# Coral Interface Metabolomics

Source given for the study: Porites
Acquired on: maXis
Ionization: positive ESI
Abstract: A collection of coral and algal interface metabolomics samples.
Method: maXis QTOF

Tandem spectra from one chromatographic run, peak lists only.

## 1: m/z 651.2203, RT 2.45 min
145.0541 = 13%, 204.1004 = 11%, 256.1606 = 13%, 277.1019 = 11%, 327.1443 = 12%, 337.1048 = 100%, 337.1610 = 20%, 337.2486 = 13%,
338.1037 = 26%, 399.0816 = 12%, 465.7729 = 11%, 480.8261 = 11%, 487.4743 = 13%, 498.2862 = 13%

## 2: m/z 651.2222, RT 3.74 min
84.0503 = 13%, 185.9830 = 13%, 227.1457 = 13%, 283.1972 = 14%, 292.8485 = 13%, 309.1106 = 16%, 337.1075 = 100%, 337.1663 = 14%,
338.1123 = 41%, 390.2559 = 14%, 582.3591 = 13%, 589.0701 = 14%, 603.3250 = 13%, 644.3390 = 14%

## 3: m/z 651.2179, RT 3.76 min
120.0759 = 13%, 228.0695 = 13%, 299.1241 = 11%, 322.6909 = 14%, 333.0930 = 14%, 337.1047 = 100%, 339.1079 = 18%, 347.2513 = 11%,
359.2398 = 11%, 400.1708 = 15%, 412.2779 = 11%, 415.3227 = 12%, 457.1012 = 17%, 488.2125 = 12%

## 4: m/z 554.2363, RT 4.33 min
135.1171 = 10%, 137.0587 = 52%, 161.0961 = 10%, 231.1707 = 11%, 249.1859 = 28%, 260.0570 = 14%, 277.1802 = 100%, 278.1836 = 16%,
351.2223 = 24%, 352.2226 = 12%, 365.2160 = 11%, 421.2179 = 11%, 551.2881 = 22%, 552.2876 = 12%

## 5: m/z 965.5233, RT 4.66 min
146.0925 = 22%, 233.1356 = 15%, 244.7889 = 15%, 300.1697 = 43%, 301.1903 = 15%, 310.1705 = 15%, 397.2236 = 17%, 406.2097 = 100%,
407.2146 = 55%, 447.2433 = 22%, 448.2387 = 20%, 461.5614 = 17%, 519.2871 = 18%, 965.5280 = 80%

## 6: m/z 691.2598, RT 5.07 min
141.9776 = 9%, 149.1382 = 11%, 233.1711 = 10%, 289.1730 = 9%, 300.1712 = 22%, 337.1077 = 10%, 363.1764 = 10%, 377.1542 = 10%,
600.2214 = 11%, 647.2442 = 9%, 660.2364 = 19%, 679.3098 = 9%, 689.3683 = 10%, 691.2587 = 100%

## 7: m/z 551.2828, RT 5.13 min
104.1080 = 31%, 176.0434 = 14%, 209.0748 = 13%, 217.0303 = 12%, 293.2028 = 16%, 395.0223 = 13%, 406.2902 = 15%, 424.4672 = 13%,
461.1605 = 12%, 495.2517 = 13%, 531.4939 = 13%, 534.3385 = 20%, 549.2492 = 12%, 551.2833 = 100%

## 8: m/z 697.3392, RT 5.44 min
229.1512 = 10%, 331.1146 = 12%, 365.0989 = 9%, 365.1427 = 9%, 374.2676 = 9%, 375.2450 = 8%, 391.2438 = 8%, 403.2858 = 9%,
509.1491 = 8%, 533.2794 = 12%, 535.2827 = 17%, 541.2833 = 11%, 695.3246 = 89%, 697.3387 = 100%

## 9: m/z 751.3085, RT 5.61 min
150.1302 = 6%, 174.0865 = 6%, 187.1098 = 6%, 280.1049 = 7%, 338.1877 = 6%, 357.1968 = 11%, 379.1857 = 8%, 437.1961 = 100%,
437.2466 = 9%, 438.1972 = 26%, 439.2078 = 9%, 491.2389 = 9%, 594.0502 = 6%, 748.3199 = 7%

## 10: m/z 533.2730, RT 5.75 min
93.0652 = 14%, 98.9846 = 15%, 131.0863 = 13%, 132.0257 = 14%, 143.0881 = 12%, 150.9642 = 13%, 169.1046 = 15%, 177.0257 = 13%,
183.1152 = 12%, 266.8223 = 12%, 359.2823 = 12%, 371.2210 = 13%, 381.0240 = 15%, 533.2704 = 100%

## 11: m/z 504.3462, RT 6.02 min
61.0090 = 17%, 85.8772 = 15%, 86.0961 = 14%, 104.1080 = 72%, 105.1106 = 14%, 125.0014 = 24%, 140.0689 = 17%, 166.0638 = 14%,
184.0735 = 100%, 193.1645 = 18%, 328.1307 = 14%, 359.2236 = 23%, 361.2722 = 14%, 504.3476 = 49%

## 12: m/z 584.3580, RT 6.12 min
104.1061 = 14%, 183.0829 = 16%, 186.0534 = 15%, 201.0450 = 14%, 217.1208 = 15%, 233.1132 = 15%, 242.2854 = 15%, 245.0812 = 16%,
247.0987 = 14%, 249.1339 = 15%, 359.2357 = 15%, 481.2523 = 43%, 525.2838 = 100%, 526.2901 = 35%

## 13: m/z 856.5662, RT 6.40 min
104.1088 = 20%, 105.1104 = 8%, 294.7838 = 5%, 331.1727 = 6%, 368.3499 = 5%, 455.1902 = 6%, 459.2483 = 20%, 460.2562 = 5%,
496.3430 = 6%, 508.1990 = 6%, 518.3231 = 100%, 519.3204 = 38%, 633.1508 = 5%, 819.0965 = 5%

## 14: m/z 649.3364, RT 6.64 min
301.1431 = 42%, 329.2141 = 26%, 330.2137 = 13%, 337.1031 = 14%, 341.2092 = 13%, 343.2239 = 13%, 351.2232 = 13%, 369.2429 = 50%,
370.2429 = 17%, 373.2379 = 36%, 374.2369 = 23%, 389.3069 = 100%, 389.3613 = 15%, 390.3071 = 17%

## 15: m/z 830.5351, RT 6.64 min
344.2131 = 13%, 369.2366 = 11%, 385.2109 = 13%, 416.7417 = 13%, 445.2744 = 37%, 446.2711 = 11%, 446.3113 = 13%, 482.3628 = 13%,
485.3206 = 11%, 504.3465 = 100%, 505.3413 = 26%, 506.3518 = 15%, 517.2781 = 11%, 643.3406 = 11%

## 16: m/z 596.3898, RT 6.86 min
97.0658 = 14%, 104.1095 = 34%, 159.1133 = 12%, 173.0179 = 19%, 173.1356 = 14%, 184.0751 = 100%, 239.1366 = 15%, 282.1144 = 12%,
327.1336 = 15%, 330.8220 = 12%, 333.2379 = 13%, 337.1084 = 21%, 456.2469 = 14%, 596.3950 = 19%

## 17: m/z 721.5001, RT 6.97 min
353.2496 = 3%, 355.2249 = 22%, 356.2295 = 7%, 371.2565 = 100%, 372.2603 = 24%, 373.2606 = 4%, 375.2483 = 2%, 389.2663 = 38%,
390.2669 = 9%, 391.2726 = 4%

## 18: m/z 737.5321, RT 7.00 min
165.0917 = 8%, 249.1810 = 7%, 337.1027 = 13%, 341.2908 = 7%, 367.1492 = 7%, 369.2099 = 12%, 371.2555 = 100%, 372.2605 = 33%,
387.2209 = 17%, 389.2656 = 76%, 390.2753 = 18%, 391.2801 = 11%, 393.2380 = 24%, 488.3191 = 7%

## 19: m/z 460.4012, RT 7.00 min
91.0516 = 13%, 111.0890 = 11%, 113.1009 = 13%, 144.0599 = 11%, 144.0981 = 13%, 167.0847 = 14%, 177.8120 = 11%, 205.0472 = 12%,
205.1013 = 11%, 207.0989 = 11%, 218.1383 = 11%, 236.1502 = 11%, 242.1400 = 13%, 460.3989 = 100%

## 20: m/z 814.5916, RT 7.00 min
142.0274 = 5%, 294.3157 = 12%, 312.3280 = 15%, 349.2736 = 35%, 350.2794 = 8%, 351.2854 = 4%, 448.3168 = 18%, 449.3268 = 5%,
466.3291 = 100%, 466.3926 = 6%, 467.3342 = 20%, 468.3326 = 9%, 471.2027 = 4%, 488.3137 = 9%

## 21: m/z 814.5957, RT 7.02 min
294.3136 = 8%, 302.8657 = 6%, 312.3271 = 6%, 349.2751 = 39%, 350.2791 = 11%, 447.3045 = 9%, 448.3193 = 7%, 449.3219 = 5%,
466.3298 = 100%, 467.3353 = 28%, 468.3366 = 7%, 469.3139 = 5%, 488.3126 = 12%, 510.2940 = 8%

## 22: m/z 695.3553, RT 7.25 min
104.1102 = 4%, 115.0030 = 4%, 133.1174 = 3%, 184.0724 = 7%, 284.2554 = 4%, 307.0417 = 3%, 307.1845 = 4%, 337.1053 = 100%,
338.1094 = 18%, 339.2413 = 3%, 340.1719 = 4%, 381.2385 = 32%, 382.2454 = 5%, 383.2510 = 5%

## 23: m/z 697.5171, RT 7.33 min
104.1143 = 13%, 235.1725 = 13%, 303.6758 = 12%, 337.1038 = 100%, 338.1127 = 24%, 359.2412 = 17%, 365.1374 = 22%, 379.2220 = 11%,
381.2467 = 26%, 382.2446 = 16%, 415.2576 = 15%, 473.2991 = 11%, 506.7529 = 12%, 532.3715 = 14%

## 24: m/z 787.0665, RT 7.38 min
104.1080 = 21%, 191.0320 = 8%, 338.1219 = 10%, 397.2455 = 9%, 398.2287 = 9%, 413.2043 = 8%, 415.2102 = 8%, 473.3002 = 12%,
511.4136 = 9%, 532.3747 = 100%, 533.3757 = 35%, 590.3193 = 8%, 610.2932 = 9%, 668.2756 = 8%

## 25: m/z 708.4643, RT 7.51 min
133.0922 = 14%, 163.0776 = 11%, 209.1378 = 10%, 235.1542 = 12%, 254.0589 = 10%, 292.0056 = 11%, 313.1392 = 10%, 367.1895 = 12%,
390.2166 = 13%, 421.2593 = 15%, 515.3041 = 11%, 532.3845 = 10%, 653.3430 = 24%, 708.4684 = 100%

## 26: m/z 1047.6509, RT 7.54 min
151.0368 = 3%, 226.0807 = 3%, 319.2439 = 3%, 377.3010 = 3%, 399.2874 = 41%, 400.2925 = 7%, 401.2888 = 4%, 415.2465 = 4%,
416.2585 = 4%, 417.2979 = 100%, 417.3652 = 3%, 418.0782 = 3%, 418.3018 = 20%, 653.3511 = 4%

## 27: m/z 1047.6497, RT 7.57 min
104.1144 = 12%, 149.1164 = 12%, 301.7255 = 9%, 399.2921 = 24%, 400.2894 = 20%, 401.3051 = 9%, 417.2966 = 100%, 418.3025 = 46%,
419.2942 = 10%, 485.1649 = 9%, 555.1833 = 10%, 582.3261 = 9%, 590.3161 = 14%, 655.3576 = 11%

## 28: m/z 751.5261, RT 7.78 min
280.1415 = 9%, 324.9193 = 9%, 327.2310 = 100%, 328.2326 = 20%, 337.1029 = 12%, 343.1911 = 14%, 349.2087 = 13%, 386.2699 = 12%,
446.2735 = 9%, 447.2537 = 15%, 447.2924 = 13%, 466.2988 = 16%, 471.3229 = 8%, 574.3856 = 9%

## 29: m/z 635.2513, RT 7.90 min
295.1660 = 61%, 336.3112 = 34%, 353.2521 = 35%, 375.2240 = 34%, 409.2559 = 32%, 513.6898 = 36%, 544.2128 = 88%, 545.3614 = 33%,
548.2004 = 77%, 559.2316 = 42%, 560.2361 = 49%, 586.2222 = 32%, 619.3950 = 32%, 635.2512 = 100%

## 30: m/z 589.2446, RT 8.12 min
218.0327 = 7%, 237.1091 = 7%, 414.0676 = 8%, 446.3405 = 7%, 447.2237 = 7%, 470.4955 = 8%, 472.2225 = 9%, 518.2348 = 8%,
529.2166 = 15%, 530.2333 = 7%, 531.2330 = 7%, 532.2424 = 7%, 533.2565 = 16%, 589.2469 = 100%

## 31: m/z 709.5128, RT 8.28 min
85.0556 = 8%, 209.1551 = 9%, 209.9896 = 8%, 287.0437 = 10%, 298.0350 = 10%, 319.1759 = 9%, 335.2621 = 8%, 341.9265 = 8%,
377.2432 = 100%, 378.2462 = 47%, 435.1980 = 9%, 473.3109 = 8%, 644.2380 = 9%, 657.2700 = 8%

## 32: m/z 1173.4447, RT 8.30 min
82.9477 = 5%, 200.0934 = 4%, 320.9042 = 4%, 371.2322 = 4%, 427.7534 = 4%, 519.2719 = 6%, 587.1387 = 5%, 587.2299 = 100%,
587.2964 = 4%, 588.2308 = 63%, 589.2336 = 14%, 590.2556 = 8%, 664.6032 = 4%, 800.0030 = 4%

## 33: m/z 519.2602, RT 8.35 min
112.9999 = 12%, 151.0106 = 12%, 168.0367 = 16%, 172.1300 = 11%, 186.1185 = 11%, 194.9475 = 11%, 207.0616 = 14%, 207.9923 = 12%,
211.0855 = 10%, 323.1549 = 14%, 326.8316 = 10%, 390.3303 = 11%, 500.4094 = 11%, 519.2614 = 100%

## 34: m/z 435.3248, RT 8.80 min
85.1016 = 64%, 95.0883 = 54%, 106.0727 = 53%, 128.9559 = 88%, 142.0844 = 63%, 145.1047 = 56%, 166.9283 = 64%, 202.0104 = 55%,
206.1250 = 65%, 207.0249 = 74%, 207.1308 = 69%, 214.2536 = 100%, 227.1461 = 70%, 341.3098 = 57%

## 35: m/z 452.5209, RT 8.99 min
81.9334 = 19%, 98.9826 = 17%, 123.1159 = 12%, 129.0730 = 11%, 131.0043 = 13%, 143.0833 = 12%, 175.0318 = 13%, 190.9906 = 11%,
222.8698 = 12%, 233.9242 = 14%, 242.2915 = 10%, 292.1617 = 10%, 335.2693 = 11%, 452.5178 = 100%

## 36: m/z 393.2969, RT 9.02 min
59.9608 = 9%, 64.9732 = 7%, 95.9937 = 8%, 116.9770 = 8%, 119.0825 = 8%, 142.0771 = 7%, 149.0246 = 100%, 150.0408 = 10%,
167.0310 = 11%, 248.7955 = 8%, 260.0571 = 7%, 268.1783 = 7%, 295.1821 = 8%, 333.1730 = 7%

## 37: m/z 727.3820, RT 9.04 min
95.0883 = 10%, 161.0610 = 9%, 189.0155 = 9%, 205.0049 = 9%, 268.1231 = 10%, 297.1440 = 9%, 304.1544 = 10%, 337.1060 = 100%,
338.1082 = 11%, 341.0785 = 10%, 364.8643 = 9%, 405.3293 = 9%, 413.2718 = 13%, 455.2717 = 9%

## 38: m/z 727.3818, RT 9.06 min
144.0816 = 11%, 184.8869 = 11%, 228.9771 = 12%, 270.9295 = 13%, 272.0202 = 12%, 307.1534 = 13%, 337.1043 = 100%, 337.1490 = 14%,
338.1108 = 19%, 371.2939 = 11%, 397.0397 = 14%, 401.2971 = 11%, 413.2715 = 16%, 521.8320 = 12%

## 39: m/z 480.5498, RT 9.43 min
158.9587 = 6%, 177.0892 = 6%, 179.1426 = 6%, 216.9218 = 6%, 216.9452 = 6%, 239.1337 = 7%, 244.2853 = 7%, 245.0658 = 7%,
270.3211 = 6%, 291.2216 = 6%, 337.1074 = 8%, 377.7874 = 6%, 403.3503 = 8%, 480.5518 = 100%

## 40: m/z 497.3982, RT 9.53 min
85.1071 = 14%, 106.0748 = 14%, 126.0626 = 13%, 180.9191 = 14%, 183.0590 = 13%, 184.8870 = 18%, 219.2293 = 15%, 241.2689 = 14%,
325.1419 = 14%, 351.1668 = 15%, 382.2401 = 14%, 455.3221 = 15%, 495.5746 = 19%, 497.3956 = 100%

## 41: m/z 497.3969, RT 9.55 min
83.0620 = 9%, 149.0242 = 7%, 184.8878 = 10%, 209.0761 = 8%, 237.1153 = 7%, 269.1135 = 7%, 270.3050 = 12%, 284.0278 = 9%,
350.1617 = 8%, 355.2837 = 8%, 382.3411 = 8%, 494.5635 = 24%, 495.5687 = 22%, 497.3976 = 100%

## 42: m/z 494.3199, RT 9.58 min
95.0882 = 16%, 163.1531 = 20%, 193.0899 = 17%, 243.1651 = 18%, 284.1114 = 17%, 305.9421 = 18%, 309.1085 = 22%, 310.1081 = 21%,
357.1518 = 18%, 365.1673 = 100%, 366.1696 = 18%, 421.2279 = 35%, 475.3243 = 19%, 492.3851 = 17%

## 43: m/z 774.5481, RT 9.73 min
128.9602 = 6%, 180.0589 = 6%, 303.9494 = 6%, 321.0217 = 5%, 349.2616 = 6%, 378.2741 = 7%, 385.1988 = 5%, 404.3127 = 6%,
421.2253 = 7%, 460.7801 = 5%, 512.9197 = 5%, 771.5695 = 5%, 771.8124 = 6%, 774.5501 = 100%

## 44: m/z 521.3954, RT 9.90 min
119.0995 = 13%, 120.9899 = 14%, 147.0212 = 13%, 154.0273 = 15%, 179.0678 = 13%, 186.8891 = 13%, 237.1085 = 13%, 270.3138 = 14%,
282.2774 = 13%, 309.1448 = 13%, 370.2516 = 13%, 482.1774 = 14%, 519.2496 = 13%, 521.3937 = 100%

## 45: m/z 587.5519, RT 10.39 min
80.9506 = 17%, 95.0807 = 13%, 97.1053 = 16%, 105.0762 = 17%, 202.1209 = 15%, 216.9194 = 15%, 231.0729 = 18%, 257.2306 = 24%,
274.2533 = 30%, 292.2953 = 14%, 322.2670 = 15%, 415.2792 = 14%, 444.2404 = 14%, 587.5481 = 100%

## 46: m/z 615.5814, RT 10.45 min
101.0704 = 16%, 132.9896 = 13%, 172.0733 = 15%, 208.9000 = 15%, 216.9270 = 27%, 226.9529 = 15%, 242.8559 = 13%, 249.2289 = 13%,
255.1445 = 15%, 311.1454 = 15%, 331.1992 = 13%, 341.2369 = 15%, 452.0463 = 15%, 615.5842 = 100%

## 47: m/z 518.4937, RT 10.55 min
56.0374 = 42%, 89.0615 = 39%, 107.0873 = 41%, 117.0907 = 40%, 136.1108 = 48%, 147.0118 = 43%, 158.9636 = 38%, 213.9310 = 56%,
255.0578 = 39%, 262.2549 = 100%, 280.2667 = 48%, 281.2668 = 39%, 337.0952 = 55%, 365.8362 = 39%

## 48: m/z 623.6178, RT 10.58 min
124.0904 = 12%, 179.1184 = 14%, 216.9244 = 11%, 243.0903 = 12%, 269.2400 = 12%, 274.9287 = 12%, 307.1945 = 11%, 319.9254 = 13%,
388.2162 = 13%, 415.2976 = 13%, 531.5568 = 11%, 558.4833 = 100%, 559.4922 = 13%, 621.4443 = 14%

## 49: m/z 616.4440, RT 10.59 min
97.0775 = 16%, 109.0639 = 17%, 155.9505 = 15%, 218.9199 = 14%, 231.0661 = 14%, 262.1509 = 16%, 279.9650 = 15%, 349.2133 = 18%,
427.8232 = 14%, 524.9418 = 17%, 545.3254 = 15%, 558.4857 = 100%, 559.4939 = 67%, 560.4925 = 38%

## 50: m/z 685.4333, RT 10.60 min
96.9248 = 18%, 117.0929 = 17%, 133.0829 = 28%, 175.1374 = 29%, 215.1365 = 18%, 260.1016 = 18%, 311.1969 = 16%, 329.1609 = 15%,
379.2180 = 16%, 496.2759 = 16%, 558.4844 = 100%, 559.4900 = 37%, 560.4856 = 17%, 685.4334 = 42%

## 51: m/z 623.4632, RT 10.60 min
92.0254 = 15%, 123.0961 = 14%, 188.0325 = 15%, 216.9304 = 17%, 370.2715 = 16%, 379.1677 = 15%, 401.3108 = 18%, 415.3061 = 15%,
442.3429 = 19%, 481.3538 = 24%, 558.4877 = 100%, 559.4846 = 30%, 621.5255 = 15%, 623.4586 = 18%

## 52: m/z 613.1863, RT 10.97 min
124.0864 = 17%, 167.0568 = 21%, 221.0903 = 25%, 239.0962 = 34%, 240.0933 = 24%, 285.0120 = 44%, 287.0208 = 15%, 299.0653 = 45%,
344.9718 = 17%, 355.0711 = 100%, 356.0817 = 16%, 357.0718 = 21%, 373.0789 = 14%, 419.0142 = 17%

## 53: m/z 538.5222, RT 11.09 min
121.1110 = 9%, 162.0518 = 10%, 175.0431 = 10%, 187.1159 = 9%, 191.0272 = 9%, 206.9025 = 14%, 216.9196 = 13%, 252.2699 = 21%,
264.2698 = 100%, 265.2772 = 27%, 282.2796 = 36%, 283.2841 = 25%, 291.1718 = 10%, 536.6093 = 15%

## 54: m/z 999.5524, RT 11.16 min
132.9888 = 15%, 237.0628 = 16%, 262.1185 = 14%, 329.0415 = 16%, 333.1685 = 16%, 337.1057 = 100%, 337.1680 = 15%, 338.1087 = 38%,
339.1169 = 19%, 358.9753 = 14%, 446.7179 = 17%, 451.1697 = 14%, 664.4435 = 15%, 685.4415 = 28%

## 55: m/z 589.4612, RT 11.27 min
97.1051 = 13%, 131.0751 = 14%, 162.0589 = 14%, 190.0201 = 12%, 193.0654 = 13%, 216.1146 = 13%, 226.9538 = 14%, 267.8529 = 13%,
277.1057 = 12%, 337.2126 = 13%, 355.3586 = 14%, 587.5462 = 100%, 587.6024 = 21%, 589.4618 = 88%

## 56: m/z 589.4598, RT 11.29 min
138.9129 = 11%, 162.0513 = 10%, 162.9991 = 11%, 203.0881 = 10%, 216.9206 = 10%, 270.0239 = 10%, 303.1532 = 12%, 330.0599 = 11%,
337.1059 = 14%, 445.2329 = 11%, 459.3365 = 20%, 587.4074 = 11%, 587.5475 = 100%, 589.4575 = 46%

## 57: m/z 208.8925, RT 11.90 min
93.0617 = 14%, 107.0619 = 18%, 123.0899 = 13%, 124.0890 = 32%, 125.0700 = 15%, 132.0831 = 17%, 133.0650 = 16%, 148.0879 = 27%,
149.9382 = 14%, 150.0667 = 100%, 150.1062 = 16%, 166.1159 = 15%, 177.1373 = 14%, 207.1177 = 14%

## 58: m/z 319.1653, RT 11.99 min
124.9423 = 12%, 131.0977 = 11%, 169.0535 = 13%, 212.1053 = 11%, 213.0167 = 13%, 213.1138 = 27%, 214.1173 = 15%, 236.1073 = 24%,
237.1186 = 14%, 261.1446 = 13%, 265.1365 = 13%, 295.9488 = 14%, 303.2498 = 12%, 319.1678 = 100%

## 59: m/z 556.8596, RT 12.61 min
151.0157 = 52%, 162.0134 = 42%, 163.0118 = 57%, 206.8912 = 72%, 216.9258 = 100%, 216.9483 = 45%, 226.9512 = 86%, 288.8386 = 45%,
303.0148 = 55%, 339.0000 = 44%, 349.8307 = 54%, 352.8935 = 47%, 353.0167 = 45%, 430.9048 = 50%

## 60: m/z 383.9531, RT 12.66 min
82.9497 = 16%, 113.0609 = 12%, 147.0506 = 15%, 192.0776 = 12%, 216.9220 = 13%, 217.0420 = 15%, 239.1031 = 13%, 243.0227 = 12%,
254.1258 = 16%, 255.1329 = 12%, 315.1709 = 14%, 324.3299 = 100%, 325.1740 = 12%, 332.2593 = 12%

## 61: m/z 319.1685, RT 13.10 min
165.9664 = 9%, 205.8223 = 10%, 212.1064 = 10%, 213.1163 = 68%, 214.1079 = 11%, 236.1062 = 23%, 237.1192 = 33%, 238.1138 = 13%,
261.1190 = 12%, 262.1113 = 11%, 278.1409 = 17%, 278.1754 = 8%, 280.1524 = 8%, 319.1689 = 100%

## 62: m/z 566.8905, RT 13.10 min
80.9504 = 17%, 90.9771 = 29%, 95.0901 = 12%, 96.9229 = 11%, 111.9939 = 15%, 124.0862 = 11%, 147.0168 = 13%, 158.9657 = 57%,
190.0253 = 12%, 202.9889 = 12%, 226.9517 = 100%, 240.9816 = 13%, 498.2690 = 12%, 565.2703 = 11%

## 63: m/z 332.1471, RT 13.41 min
105.0352 = 100%, 106.0407 = 13%, 125.0579 = 10%, 149.0616 = 94%, 150.0665 = 10%, 156.9973 = 11%, 181.9201 = 8%, 192.8760 = 11%,
219.9616 = 13%, 242.8612 = 7%, 267.1536 = 11%, 297.8635 = 9%, 301.0349 = 9%, 314.1847 = 15%
